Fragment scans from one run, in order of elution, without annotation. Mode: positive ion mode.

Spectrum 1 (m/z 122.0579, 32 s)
strong (>30%): 122.0579
weak (<5%): 109.0179 100.0355 95.0492

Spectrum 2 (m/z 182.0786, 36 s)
strong (>30%): 182.0800 159.9707 122.0579
medium (5-30%): 178.0104 148.0340 141.9552 128.0601 123.0458 115.9821 95.9771

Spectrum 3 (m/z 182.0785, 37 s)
strong (>30%): 182.0795
medium (5-30%): 177.1141 157.9721 130.0587 128.0700 123.0448 122.0597 115.9804 97.9673 84.9624

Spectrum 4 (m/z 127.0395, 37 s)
strong (>30%): 127.0406 84.9605
medium (5-30%): 109.0308 108.0446 102.9689 84.0433 81.0259
weak (<5%): 120.9820 99.0474 86.9559

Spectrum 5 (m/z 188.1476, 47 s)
strong (>30%): 145.1346 128.1064 86.0982
medium (5-30%): 188.1473 179.0242 171.0344 159.9684 146.1392 107.0208 84.9601

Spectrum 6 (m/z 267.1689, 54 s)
strong (>30%): 267.1693 250.1433 137.0601
medium (5-30%): 251.1448 179.0552 151.0634 144.0360 136.0816 125.0269 122.0359

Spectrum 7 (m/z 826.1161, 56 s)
strong (>30%): 622.0302
medium (5-30%): 624.0318 623.0324 540.0159 477.9880 205.0958 188.0694 146.0610
weak (<5%): 541.0199 245.9363

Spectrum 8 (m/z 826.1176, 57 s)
strong (>30%): 622.0296
medium (5-30%): 623.0333 206.1007 205.0961 188.0705
weak (<5%): 624.0599 621.9531 540.0093 203.0522 118.0653

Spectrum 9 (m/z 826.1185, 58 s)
strong (>30%): 622.0292 205.0980
medium (5-30%): 623.0323 540.0112 413.9708 189.0730 188.0691
weak (<5%): 624.0343 455.9881 146.0616

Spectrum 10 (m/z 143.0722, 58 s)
strong (>30%): 143.0720
medium (5-30%): 132.0702 131.9718 130.9711 122.0204 117.0670 115.0556 97.9688 84.9431 82.0273

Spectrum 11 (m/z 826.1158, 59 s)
strong (>30%): 622.0311
medium (5-30%): 623.0300 540.0063 205.0989 205.0777 188.0709
weak (<5%): 624.0429 475.9873 159.0905 146.0576

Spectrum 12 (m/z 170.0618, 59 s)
strong (>30%): 170.0581
medium (5-30%): 168.1214 148.9715 148.0215 142.0630 139.0399 133.0185 123.1012 115.0569
weak (<5%): 152.9517

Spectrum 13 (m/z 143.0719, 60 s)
strong (>30%): 143.0729
medium (5-30%): 131.9739 130.0636 127.0534 117.0703 116.0499 115.0538 107.0878 105.0464 97.9653

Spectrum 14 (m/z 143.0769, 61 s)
strong (>30%): 143.0730 115.0557 84.9613
medium (5-30%): 141.0571 131.9744 131.1213 128.9865 125.9870 101.1093 99.0294

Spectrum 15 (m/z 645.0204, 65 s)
strong (>30%): 645.0142 551.0427 538.8849 405.0415 405.0034 358.9247 339.9854 329.9708 290.9999 130.0669

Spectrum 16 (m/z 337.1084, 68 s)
strong (>30%): 337.1039
medium (5-30%): 130.0638
weak (<5%): 335.1763 331.2105 272.1673 257.0399 139.0691 131.0734 125.0612 81.0173

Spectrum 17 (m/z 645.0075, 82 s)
strong (>30%): 645.0125 606.9312 587.9059 533.7969 512.9219 507.4449 441.9058 334.8589 258.1287 238.9581

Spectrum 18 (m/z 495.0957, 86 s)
strong (>30%): 361.0589 245.0325
medium (5-30%): 362.0567 344.0407 263.0410 246.0328 227.0278 209.0124 201.0468 183.0311

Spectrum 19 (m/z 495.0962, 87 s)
strong (>30%): 361.0589
medium (5-30%): 384.0684 362.0602 344.0576 343.0452 263.0472 245.0323 227.0247 183.0333 165.0219

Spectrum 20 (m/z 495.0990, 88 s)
strong (>30%): 361.0616
medium (5-30%): 362.0616 343.0522 263.0467 245.0346 227.0226 209.0180
weak (<5%): 274.9630 229.0396 201.0400

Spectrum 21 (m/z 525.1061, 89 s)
strong (>30%): 391.0702 373.0569 257.0343 239.0246
medium (5-30%): 392.0738 389.0878 374.0596 275.0471 221.0053 203.0131

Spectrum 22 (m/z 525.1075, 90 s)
strong (>30%): 391.0689 373.0564 257.0331 239.0227
medium (5-30%): 392.0664 275.0387 258.0376 255.0060 221.0088 203.0043

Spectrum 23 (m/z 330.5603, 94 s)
strong (>30%): 282.0303 162.0544
medium (5-30%): 264.0184 256.0499 254.0375 238.0389 236.0230 208.0604 190.0517 149.0580

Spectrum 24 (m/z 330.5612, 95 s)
strong (>30%): 282.0282 208.0594 162.0538
medium (5-30%): 300.0380 256.0508 238.0375 236.0400 190.0500 163.0592 149.0626

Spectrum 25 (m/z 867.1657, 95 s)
strong (>30%): 660.1097 471.0715 453.0586 282.0292
medium (5-30%): 661.1246 454.0625 300.0418 264.0187 246.0070 220.0307

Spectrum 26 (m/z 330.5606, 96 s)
strong (>30%): 282.0276 208.0597 190.0488 162.0543
medium (5-30%): 300.0440 264.0221 256.0492 230.0393 163.0595 149.0578

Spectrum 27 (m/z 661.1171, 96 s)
strong (>30%): 471.0715 453.0611 282.0286
medium (5-30%): 454.0657 283.0316 264.0185 256.0471 238.0310 208.0596 162.0535

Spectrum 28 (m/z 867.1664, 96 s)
strong (>30%): 471.0729 453.0608 282.0278
medium (5-30%): 661.1194 660.1160 494.0937 472.0767 454.0660 264.0145 246.0056

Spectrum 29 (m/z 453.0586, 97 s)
strong (>30%): 453.0547 300.0413 282.0280
medium (5-30%): 264.0159 236.0226 230.0445 210.0419 208.0618 190.0458 170.9996

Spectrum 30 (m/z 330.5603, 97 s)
strong (>30%): 282.0284 208.0598 162.0546
medium (5-30%): 300.0381 264.0176 256.0503 238.0362 220.0291 190.0499 149.0576

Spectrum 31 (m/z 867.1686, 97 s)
strong (>30%): 660.1138 471.0711 453.0604 282.0270
medium (5-30%): 661.1159 472.0767 454.0671 300.0390 264.0170 246.0078

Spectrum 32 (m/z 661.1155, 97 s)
strong (>30%): 471.0706 453.0609 282.0277
medium (5-30%): 454.0607 273.0203 264.0170 252.0240 246.0034 208.0598 162.0548

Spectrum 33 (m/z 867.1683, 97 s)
strong (>30%): 660.1112 471.0696 453.0601 282.0285
medium (5-30%): 661.1133 556.5939 472.0715 454.0629 264.0184 246.0083

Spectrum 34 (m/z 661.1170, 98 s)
strong (>30%): 471.0733 453.0612 282.0284
medium (5-30%): 454.0671 359.0403 300.0388 273.0242 264.0204 208.0604 162.0557

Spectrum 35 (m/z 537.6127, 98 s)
strong (>30%): 453.0603 282.0267 208.0605 162.0543
medium (5-30%): 471.0677 454.0628 331.0605 246.0035 209.0686 190.0484

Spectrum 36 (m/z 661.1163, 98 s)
strong (>30%): 471.0724 453.0590 282.0274
medium (5-30%): 454.0624 359.0392 264.0184 238.0371 220.0272 208.0599 162.0533

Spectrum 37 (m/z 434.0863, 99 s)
strong (>30%): 230.0416
medium (5-30%): 282.0284 208.0597 190.0484 162.0552
weak (<5%): 238.0456 231.0426 228.0645

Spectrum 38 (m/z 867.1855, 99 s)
strong (>30%): 471.0713 454.0613 453.0611 282.0290
medium (5-30%): 698.0581 661.1124 660.1130 472.0797 283.0312 264.0187

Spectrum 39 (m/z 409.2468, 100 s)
strong (>30%): 409.2497
medium (5-30%): 371.9818 312.1934 282.0307 215.1347 214.1229 190.0608 162.0560 146.0597 126.0512

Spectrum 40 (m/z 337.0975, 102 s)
strong (>30%): 130.0656
medium (5-30%): 335.1945 327.0338 313.1982 299.9763 292.9577 273.8617 273.0132 162.0536 149.0225

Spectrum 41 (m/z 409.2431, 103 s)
strong (>30%): 409.2436 215.1388
medium (5-30%): 372.2361 359.9995 339.2148 313.2011 312.1927 282.0309 182.9947 167.1226

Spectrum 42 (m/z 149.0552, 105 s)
strong (>30%): 149.0589
medium (5-30%): 144.0558 135.0281 132.0056 130.0963 128.0196 105.0330 99.0063 80.9965 79.0192

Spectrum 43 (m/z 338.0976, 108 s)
strong (>30%): 336.2175 331.2067 289.9884 273.0076 263.9819 256.0474 236.1598 171.1443 130.0663 100.0731

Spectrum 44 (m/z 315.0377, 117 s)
strong (>30%): 149.0593
medium (5-30%): 267.9651 242.9590 229.1177 215.0861 211.0225 173.1285 171.1192 150.0633
weak (<5%): 258.8686

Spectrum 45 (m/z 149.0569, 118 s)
strong (>30%): 149.0596
medium (5-30%): 147.0384 135.0520 132.0040 130.0858 115.0205 105.0558 105.0370 102.0570 88.0710

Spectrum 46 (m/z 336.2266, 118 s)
strong (>30%): 336.2215 206.1166
medium (5-30%): 329.1767 315.1808 245.9592 241.0309 218.0634 147.0428 143.1198 130.0636

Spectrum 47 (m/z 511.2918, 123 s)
strong (>30%): 511.2888
medium (5-30%): 474.1748 473.8696 454.2318 437.2104 324.9749 324.1158 289.1421 276.9449 268.9349

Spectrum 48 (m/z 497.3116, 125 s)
strong (>30%): 497.3122
medium (5-30%): 495.3009 378.2548 377.2526 362.2492 351.2697 337.0991 294.0278 204.1260 155.1210

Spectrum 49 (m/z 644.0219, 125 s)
strong (>30%): 641.2351 559.0588 525.9171 508.3689 465.0246 442.7159 332.1680 226.1190 217.1155 162.0548

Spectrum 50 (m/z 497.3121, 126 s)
strong (>30%): 497.3116
medium (5-30%): 377.2497 362.2380 351.2725 233.1305 208.0415 204.1044 204.0597 174.0108 129.1397

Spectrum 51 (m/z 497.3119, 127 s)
strong (>30%): 497.3129
medium (5-30%): 495.2913 377.2558 360.2314 147.0463
weak (<5%): 378.2529 302.8101 251.1521 206.1302 111.9174

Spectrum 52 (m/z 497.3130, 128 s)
strong (>30%): 497.3121
medium (5-30%): 495.2950 377.2550 362.2406 303.1652 204.1018 155.1154 147.0451 129.1401
weak (<5%): 452.2933

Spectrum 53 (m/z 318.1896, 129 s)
strong (>30%): 318.1907
medium (5-30%): 311.7741 266.0358 265.9888 259.1085 221.0319 168.0789 157.0836 144.1221 85.0286

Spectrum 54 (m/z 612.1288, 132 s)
strong (>30%): 421.0702 266.0328
medium (5-30%): 440.0902 439.0802 422.0702 267.0370 248.0248 238.0392 230.0107 186.0222

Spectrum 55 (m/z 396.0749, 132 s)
strong (>30%): 396.0728 266.0322
medium (5-30%): 363.0104 322.0540 284.0469 267.0360 248.0224 238.0371 220.0318 202.0245

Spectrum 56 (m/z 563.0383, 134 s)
strong (>30%): 293.0143
medium (5-30%): 337.1116 311.0263 295.0049 294.0161 271.0311 156.0100 136.9319
weak (<5%): 334.0581 229.1126

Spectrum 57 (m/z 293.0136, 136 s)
strong (>30%): 293.0105
medium (5-30%): 291.1133 275.0969 267.1620 250.0545 228.1697 212.9332 146.0579 140.0835 84.0808

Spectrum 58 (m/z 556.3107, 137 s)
strong (>30%): 556.3079
medium (5-30%): 414.2377 358.2154 357.2160 318.8951 283.1409 271.0280 226.1186 197.1326 120.0835

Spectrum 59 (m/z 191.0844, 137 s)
strong (>30%): 146.0596
medium (5-30%): 174.0478 170.9702 167.0299 162.0652 151.0699 151.0161 147.0622 133.1039 118.0658

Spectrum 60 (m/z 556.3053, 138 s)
strong (>30%): 556.3101
medium (5-30%): 506.9776 414.2396 300.1044 251.1844 246.1796 243.1387 162.0563 143.0829 101.0732

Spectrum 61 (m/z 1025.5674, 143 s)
strong (>30%): 496.2997 495.2962
medium (5-30%): 880.0057 793.3470 773.0801 772.4226 468.2793 467.2713 466.2705
weak (<5%): 862.8971

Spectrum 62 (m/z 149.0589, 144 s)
strong (>30%): 149.0594 121.0669
medium (5-30%): 132.0024 127.0369 122.0180 113.9654 106.0409 98.9744 97.0105 80.9939

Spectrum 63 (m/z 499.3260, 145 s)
strong (>30%): 497.3031 496.3001
medium (5-30%): 499.3305 467.2747 226.0936 225.0905 206.1215
weak (<5%): 453.2645 155.1178 112.1126

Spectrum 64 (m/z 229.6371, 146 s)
strong (>30%): 222.1130 206.1195 123.0427 107.0496
medium (5-30%): 223.1454 211.0711 195.0536 137.0588 123.9465 121.0676

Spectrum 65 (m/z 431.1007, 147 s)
strong (>30%): 431.1030 271.0492 253.0386
medium (5-30%): 275.0431 272.0570 245.0636 229.0345 217.0447 185.0132 179.0022

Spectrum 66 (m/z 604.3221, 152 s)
strong (>30%): 604.3233 206.1179
medium (5-30%): 586.3286 550.2921 520.2831 366.2250 275.1724 275.1416 216.1236 144.0956

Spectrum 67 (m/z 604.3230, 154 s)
strong (>30%): 604.3231 206.1184
medium (5-30%): 586.3162 568.3058 551.2891 550.2908 520.2814 275.1751 216.1227 180.1033

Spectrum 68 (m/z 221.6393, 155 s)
strong (>30%): 206.1172 107.0499
medium (5-30%): 207.1230 108.0531
weak (<5%): 149.0606 121.0650 100.0751

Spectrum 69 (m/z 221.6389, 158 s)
strong (>30%): 206.1167 107.0494
medium (5-30%): 207.1221 121.0659 108.0517
weak (<5%): 150.0005 147.0442 139.1003 124.0811 100.0751

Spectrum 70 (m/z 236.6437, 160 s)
strong (>30%): 137.0608 107.0500
medium (5-30%): 220.0755 218.9781 206.1164 196.0388 154.1046 138.0643 121.0628 108.0524

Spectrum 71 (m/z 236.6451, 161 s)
strong (>30%): 137.0598 107.0489
medium (5-30%): 229.0396 206.1180 146.1646 108.0497 100.0794
weak (<5%): 164.9992 154.1059 121.0671

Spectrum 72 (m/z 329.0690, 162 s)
strong (>30%): 329.0707 229.0384
medium (5-30%): 327.0363 314.1302 311.0674 309.0204 308.0824 211.0263 164.9979 99.0441

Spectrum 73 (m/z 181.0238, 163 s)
strong (>30%): 181.0245
medium (5-30%): 169.0615 164.0599 163.0080 161.1020 157.9730 139.0094 129.0697 122.0288 91.0526

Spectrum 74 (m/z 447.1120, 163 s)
strong (>30%): 329.0712 229.0406
medium (5-30%): 444.2079 330.0760 329.0316 311.0549 268.1754 230.0403 202.0239 132.9934

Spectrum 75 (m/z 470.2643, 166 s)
strong (>30%): 470.2700 294.2166 177.0551
medium (5-30%): 468.2528 420.8954 236.1278 207.1253 206.1180 147.0432 145.0286

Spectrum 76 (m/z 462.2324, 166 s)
strong (>30%): 462.2357
medium (5-30%): 460.2184 459.2191 442.1898 297.0842 258.0975 211.0797 207.1133 198.1595 99.9870

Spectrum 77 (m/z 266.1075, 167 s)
strong (>30%): 266.1093 182.0480
medium (5-30%): 237.0411 231.0666 198.0514 183.0513 165.0243 131.0083 120.0695 107.0470

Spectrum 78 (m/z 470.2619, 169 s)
strong (>30%): 470.2671 177.0541
medium (5-30%): 468.2429 339.1608 322.2129 307.2008 294.2223 292.2025 206.1168 117.0347

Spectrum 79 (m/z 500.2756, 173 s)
strong (>30%): 500.2725 177.0522
medium (5-30%): 498.2613 322.2152 307.2020 286.1702 236.1274 229.1551 145.0275 143.9059

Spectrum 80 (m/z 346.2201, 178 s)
strong (>30%): 346.2218
medium (5-30%): 331.0877 321.9279 321.7192 315.1383 231.9342 217.1400 201.1204 153.0727 85.0311

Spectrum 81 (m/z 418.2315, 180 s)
strong (>30%): 418.2327 295.1606 294.1560
medium (5-30%): 386.8803 382.0140 339.0511 293.1509 239.1120 207.1116 193.0980

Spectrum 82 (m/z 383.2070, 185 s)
strong (>30%): 260.1266 259.1293
medium (5-30%): 381.1249 263.1242 261.1286 258.1209 243.1032 201.1145 186.0986 136.0798

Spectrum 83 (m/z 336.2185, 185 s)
strong (>30%): 336.2150 182.0795
medium (5-30%): 298.1935 298.0596 237.1828 183.0767 164.0705 138.0706 136.0803 102.9685

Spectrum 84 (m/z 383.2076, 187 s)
strong (>30%): 383.2042 259.1306
medium (5-30%): 331.2069 260.1297 258.1247 199.1047 197.1055 186.1037 185.0975 182.0838

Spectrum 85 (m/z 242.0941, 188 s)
strong (>30%): 242.0931 137.0595
medium (5-30%): 229.0828 228.0289 211.0750 197.0128 179.0026 160.9878
weak (<5%): 192.0739 161.9933

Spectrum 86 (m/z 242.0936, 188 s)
strong (>30%): 242.0937 137.0592
medium (5-30%): 237.0288 229.0844 215.0247 197.0133 179.0002 163.0713 160.9897
weak (<5%): 213.0637

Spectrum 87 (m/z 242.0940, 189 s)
strong (>30%): 242.0905 137.0610
medium (5-30%): 235.0788 222.0870 197.0103 181.0878 180.0116 179.0025 174.0408 160.9944

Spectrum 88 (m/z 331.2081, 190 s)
strong (>30%): 331.2088
medium (5-30%): 329.1992 149.0592
weak (<5%): 313.1396 268.0898 185.0910 137.0979 105.0364 83.0868 79.0562

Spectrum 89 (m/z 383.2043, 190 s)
strong (>30%): 383.2099 259.1310
medium (5-30%): 367.1070 311.9420 260.1325 258.1302 214.1338 199.0837 185.0922 144.0790

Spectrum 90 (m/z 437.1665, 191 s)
strong (>30%): 437.1719
medium (5-30%): 421.1456 420.1472 379.1000 378.0962 318.0521
weak (<5%): 321.0698 278.0530 181.0526 167.0717

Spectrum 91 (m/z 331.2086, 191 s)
strong (>30%): 331.2083
medium (5-30%): 329.1925 149.0636
weak (<5%): 320.8967 317.1908 293.2111 214.0552 135.1155 133.1032 81.0733

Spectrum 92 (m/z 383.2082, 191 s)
strong (>30%): 383.2070 259.1309
medium (5-30%): 260.1367 237.1604 214.1285 200.1177 197.1071 186.1003 147.0462 120.0783

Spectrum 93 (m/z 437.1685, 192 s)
strong (>30%): 437.1701 378.0978
medium (5-30%): 421.1473 420.1473 379.0997 349.0737 249.1103
weak (<5%): 348.0911 262.0594 147.0458

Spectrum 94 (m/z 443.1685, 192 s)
strong (>30%): 443.1736 267.1696 177.0559 145.0284 117.0364
medium (5-30%): 268.1739 251.1449 250.1501 178.0556 137.0580

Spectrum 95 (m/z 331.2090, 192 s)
strong (>30%): 331.2079
medium (5-30%): 329.1896 315.1566 149.0608
weak (<5%): 301.1180 277.0961 256.1303 224.0683 223.0659 112.0882

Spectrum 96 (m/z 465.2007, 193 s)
strong (>30%): 465.1938
medium (5-30%): 463.2533 434.8709 427.2058 422.2268 416.1613 384.4521 372.0783 246.1402 170.1086

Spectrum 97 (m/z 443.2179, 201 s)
strong (>30%): 443.2214 267.1711 177.0540 145.0282
medium (5-30%): 302.1591 293.1502 268.1750 250.1414 178.0559 177.0229

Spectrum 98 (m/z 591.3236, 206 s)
strong (>30%): 343.1640
medium (5-30%): 589.2966 518.9567 466.2354 456.2070 442.9373 368.0673 344.1729 269.1209 250.0129

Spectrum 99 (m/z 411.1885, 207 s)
strong (>30%): 411.1923 265.1546 235.1446 177.0547
medium (5-30%): 331.2140 266.1624 248.1326 236.1548 147.0423 116.0751

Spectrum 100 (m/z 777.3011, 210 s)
strong (>30%): 464.1954 463.1856
medium (5-30%): 588.1031 492.0588 465.1952 460.3483 368.0312 289.1198 215.1007 179.0000

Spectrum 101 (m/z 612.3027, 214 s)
strong (>30%): 612.3042
medium (5-30%): 557.6551 466.1129 399.1004 367.0950 342.1305 333.1976 305.6740 206.1214 185.1106

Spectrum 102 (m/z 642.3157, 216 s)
strong (>30%): 642.3173
medium (5-30%): 640.2586 609.3913 598.2354 568.6031 564.3434 455.0789 393.9091 250.9555 199.1068

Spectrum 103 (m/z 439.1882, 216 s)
strong (>30%): 177.0565
medium (5-30%): 436.3387 419.3224 230.8829 213.1156 178.0551 147.0445 145.0285 138.1006 117.0778

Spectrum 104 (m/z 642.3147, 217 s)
strong (>30%): 642.3158
medium (5-30%): 565.1819 515.2759 497.0339 480.1878 448.5060 346.2124 311.1198 167.8244 110.0728

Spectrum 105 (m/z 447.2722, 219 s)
strong (>30%): 447.2690
medium (5-30%): 444.2830 428.1224 293.1472 273.1992 246.8989 194.1149 187.1115 181.0582 135.1177

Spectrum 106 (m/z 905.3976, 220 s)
strong (>30%): 905.3907
medium (5-30%): 611.2266 606.1681 597.2223 566.6082
weak (<5%): 781.3476 613.2512 603.1896 387.1408 293.1482

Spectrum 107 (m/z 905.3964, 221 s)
strong (>30%): 905.3967
medium (5-30%): 856.5352 855.5357 447.2424
weak (<5%): 903.3705 831.9533 635.4741 597.2307 429.2310 244.0946

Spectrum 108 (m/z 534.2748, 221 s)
strong (>30%): 511.2599 483.2648 465.2512 447.2407 429.2317 411.2238
medium (5-30%): 515.2581 512.2608 448.2408 430.2335

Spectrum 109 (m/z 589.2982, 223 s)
strong (>30%): 343.1653
medium (5-30%): 467.2425 466.2352 344.1674
weak (<5%): 211.1227 164.0713

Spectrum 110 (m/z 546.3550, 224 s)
strong (>30%): 546.3576
medium (5-30%): 529.3480 528.3401 510.3255 492.3177 337.2430 295.2407 157.0811 156.0792
weak (<5%): 471.2756

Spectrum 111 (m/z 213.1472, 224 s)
strong (>30%): 213.1454
medium (5-30%): 197.0139 186.9338 185.0263 181.0400 167.0457 149.0116 144.0000 131.9378 84.9615

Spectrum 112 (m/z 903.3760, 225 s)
strong (>30%): 903.3800
medium (5-30%): 901.3647 881.4258 720.6253 711.6831 694.2759 658.7204 629.0557 527.1290 479.9552

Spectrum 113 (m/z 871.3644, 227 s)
strong (>30%): 869.3179 838.3682 724.0644 595.2291 532.8732 489.1624 427.1666 260.1736 177.0560 176.0872

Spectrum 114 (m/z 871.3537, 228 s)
strong (>30%): 871.3542
medium (5-30%): 639.8016 570.4717 444.6699 439.1833 413.2504 384.1525 353.2456 323.0711 159.1134

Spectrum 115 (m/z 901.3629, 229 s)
strong (>30%): 901.3645
medium (5-30%): 899.3516 487.1810
weak (<5%): 898.3800 872.3120 682.7742 595.2089 434.0079 200.0451 177.0482

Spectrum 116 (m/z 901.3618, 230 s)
strong (>30%): 901.3674
medium (5-30%): 898.4421 779.2462 764.3056 712.9595 331.0566 240.2629 137.0595
weak (<5%): 707.3131 455.4022

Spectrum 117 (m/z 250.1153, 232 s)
strong (>30%): 250.1122 182.0492
medium (5-30%): 233.7850 207.0429 205.1066 196.1492 183.0500 179.0080 169.9602 134.0444

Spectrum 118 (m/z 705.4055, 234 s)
strong (>30%): 217.1165
medium (5-30%): 702.3481 645.0231 643.9973 627.0958 615.0971 595.1564 373.1543 343.0966 339.1246

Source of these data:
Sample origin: Homo sapiens
Acquired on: impact
Study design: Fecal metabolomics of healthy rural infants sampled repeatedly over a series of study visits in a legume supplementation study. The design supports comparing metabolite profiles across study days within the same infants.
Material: feces
Time: day 6
Method: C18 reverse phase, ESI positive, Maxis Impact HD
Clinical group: healthy
Extract: ethanol-water (9:1)
Dataset: Malawi Legume Study
